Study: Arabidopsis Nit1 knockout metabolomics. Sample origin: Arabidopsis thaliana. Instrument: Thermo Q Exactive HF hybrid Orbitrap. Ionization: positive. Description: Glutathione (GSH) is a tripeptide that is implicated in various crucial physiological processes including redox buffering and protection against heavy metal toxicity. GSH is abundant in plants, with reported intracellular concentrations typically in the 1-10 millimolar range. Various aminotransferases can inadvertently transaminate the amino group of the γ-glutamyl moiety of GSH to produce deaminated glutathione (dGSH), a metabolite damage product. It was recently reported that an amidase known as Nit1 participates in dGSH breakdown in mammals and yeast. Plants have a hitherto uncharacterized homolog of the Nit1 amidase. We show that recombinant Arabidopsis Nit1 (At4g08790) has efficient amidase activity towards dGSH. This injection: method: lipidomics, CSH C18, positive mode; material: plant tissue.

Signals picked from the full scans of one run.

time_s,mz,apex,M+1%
597,231.2109,9.9e5,-
597,1022.8925,7.6e5,-
597,245.2269,6.9e5,-
597,176.1604,6.8e5,-
597,176.4063,5.5e5,-
600,774.7134,2.1e6,53
600,477.4461,1.5e6,45
600,672.6297,1.0e6,49
600,779.6688,1.0e6,49
600,545.5089,3.5e6,44
600,302.1448,1.5e6,11
600,817.6851,8.1e5,52
601,214.1021,1.4e6,-
601,214.0742,8.1e5,-
601,216.9230,7.2e5,-
602,413.2667,1.9e6,29
603,877.7270,3.2e6,57
603,851.7109,5.3e5,48
603,381.3521,1.5e6,28
603,839.6693,1.9e6,62
603,904.7460,7.4e5,28
604,846.7559,1.1e6,76
605,898.7872,3.7e6,70
605,903.7424,1.1e6,-
605,311.2737,9.0e5,20
606,687.6089,2.5e6,55
606,670.6508,1.8e6,58
606,327.3051,1.3e6,26
606,279.2321,6.4e5,-
606,313.2893,9.0e5,-
606,806.5340,7.4e5,-
606,257.2267,5.8e5,-
607,203.1797,3.0e6,17
607,299.2737,2.9e6,22
607,1022.8917,2.6e6,78
607,217.1952,1.6e6,8
607,339.3051,1.5e6,28
607,219.2110,1.5e6,17
607,245.2268,1.5e6,24
607,747.6088,1.4e6,57
607,205.1954,1.4e6,21
607,1019.7842,1.2e6,-
607,177.1641,1.2e6,-
607,271.2424,1.2e6,-
607,191.1796,1.1e6,13
607,231.2109,1.1e6,-
607,149.1327,1.1e6,-
607,163.1483,9.9e5,-
607,341.3209,8.6e5,17
607,739.5808,8.6e5,55
607,179.6593,7.8e5,-
607,193.1955,7.1e5,-
607,784.5495,7.0e5,41
607,285.2581,6.7e5,20
607,690.6198,6.3e5,61
607,137.1327,5.9e5,-
607,189.1640,5.8e5,-
607,353.3211,5.3e5,-
609,924.8030,1.9e6,67
609,1027.8463,1.2e6,83
609,707.6544,5.4e5,-
610,681.6342,3.2e6,59
610,1020.7877,1.1e6,-
610,279.1528,9.5e5,-
610,929.7585,5.7e5,56
611,302.1448,1.2e6,13
611,413.2667,1.4e6,27
611,964.8499,6.2e5,68
612,214.0803,1.9e6,-
612,216.9230,5.7e5,-
612,686.6459,3.4e6,54
612,226.9516,6.9e5,-
613,754.7296,1.3e6,-
613,759.6850,9.1e5,47
613,755.7415,1.5e6,48
613,425.8020,9.7e5,47
613,772.7712,5.3e5,75
614,795.7366,1.1e6,62
614,749.6242,9.0e5,51
615,999.8133,1.4e6,66
615,814.7446,7.8e5,-
615,141.0006,4.2e6,-
615,160.0230,6.4e5,-
616,994.8587,3.6e6,67
616,815.7477,6.3e5,-
618,285.2580,1.7e6,17
618,562.5349,7.0e5,22
618,315.3053,5.6e5,-
618,173.1555,3.3e6,16
618,675.6091,2.5e6,59
618,173.1603,2.1e6,12
618,845.7160,1.9e6,72
618,713.5636,1.7e6,51
618,173.4063,1.7e6,-
618,243.2110,1.6e6,17
618,299.2735,1.5e6,-
618,1071.9845,1.4e6,95
618,257.2265,1.4e6,22
618,161.1326,1.4e6,10
618,173.4111,1.1e6,-
618,175.1483,1.0e6,-
618,189.1640,7.9e5,-
618,133.1013,6.4e5,-
618,229.1955,5.3e5,-
618,1006.8072,5.3e5,-
618,339.3051,5.3e5,-
620,1000.8499,4.8e6,80
620,147.1170,1.1e6,-
620,297.2580,1.8e6,24
620,710.6825,1.1e6,46
620,271.2423,9.9e5,18
620,327.3047,9.3e5,35
620,135.1169,9.2e5,-
620,149.1327,8.5e5,-
620,719.6477,7.6e5,-
620,325.2892,6.2e5,-
620,1005.8044,5.7e5,-
620,463.4302,5.5e5,22
621,217.1952,1.1e6,-
621,177.1641,7.4e5,-
621,163.1483,6.0e5,-
621,313.2893,5.4e5,-
621,369.3522,1.4e6,38
621,808.5499,1.3e6,43
621,666.6187,1.3e6,45
621,205.1954,9.1e5,16
621,404.7783,8.7e5,51
621,214.0742,6.8e5,-
622,203.1796,2.5e6,21
622,231.2110,7.3e5,-
623,191.1795,1.8e6,19
623,367.3362,1.1e6,40
623,727.5798,6.5e5,48
623,942.8649,5.6e5,69
623,214.1056,5.7e5,-
624,680.6245,7.1e5,-
624,848.7715,1.8e6,62
624,412.4032,5.6e5,-
625,214.0997,1.3e6,-
625,424.7940,5.6e5,-
625,477.4461,3.6e6,41
625,150.0269,3.5e6,-
625,750.7132,3.1e6,57
625,874.7871,2.5e6,63
625,755.6686,1.9e6,50
625,411.4002,1.3e6,-
625,226.9516,8.1e5,-
625,853.7267,6.3e5,76
625,167.0341,5.7e5,-
626,413.2667,1.9e6,30
626,209.0811,1.4e6,15
626,836.7291,1.2e6,61
626,901.8059,1.1e6,-
626,879.7426,1.1e6,61
626,905.7581,7.0e5,62
626,216.9230,7.7e5,-
627,324.2172,7.3e5,27
628,920.8597,1.2e6,80
628,214.1018,1.4e6,-
628,931.7734,6.6e5,-
630,926.8183,2.6e6,62
630,900.8026,1.9e6,-
630,689.6244,1.7e6,64
630,413.8018,6.3e5,-
631,685.5904,5.2e6,48
631,299.2736,2.2e6,24
631,203.1796,1.9e6,17
631,327.3048,1.4e6,22
631,217.1951,1.0e6,24
631,271.2422,9.2e5,-
631,313.2892,8.1e5,26
631,191.1795,7.9e5,-
631,311.2736,7.8e5,34
631,231.2108,7.6e5,-
631,163.1482,7.5e5,-
631,285.2579,7.4e5,-
631,177.1640,7.1e5,18
631,339.3050,1.2e6,24
631,205.1954,1.2e6,10
631,245.2267,1.1e6,22
631,219.2109,1.0e6,10
631,193.1955,6.8e5,-
631,141.0006,4.5e6,-
632,694.6507,3.3e6,56
632,279.2320,7.7e5,31
632,677.6239,6.1e5,60
633,699.6062,1.3e6,55
635,880.7920,1.7e6,68
635,927.8217,6.5e5,-
635,324.2173,6.5e5,-
637,790.7447,2.5e6,59
637,413.2667,1.9e6,26
637,698.6825,1.5e6,52
637,795.7003,8.2e5,77
637,216.9230,7.3e5,-
638,214.1020,1.4e6,-
638,150.0269,3.5e6,-
638,816.7607,2.9e6,62
638,821.7161,1.0e6,52
638,749.6242,1.2e6,-
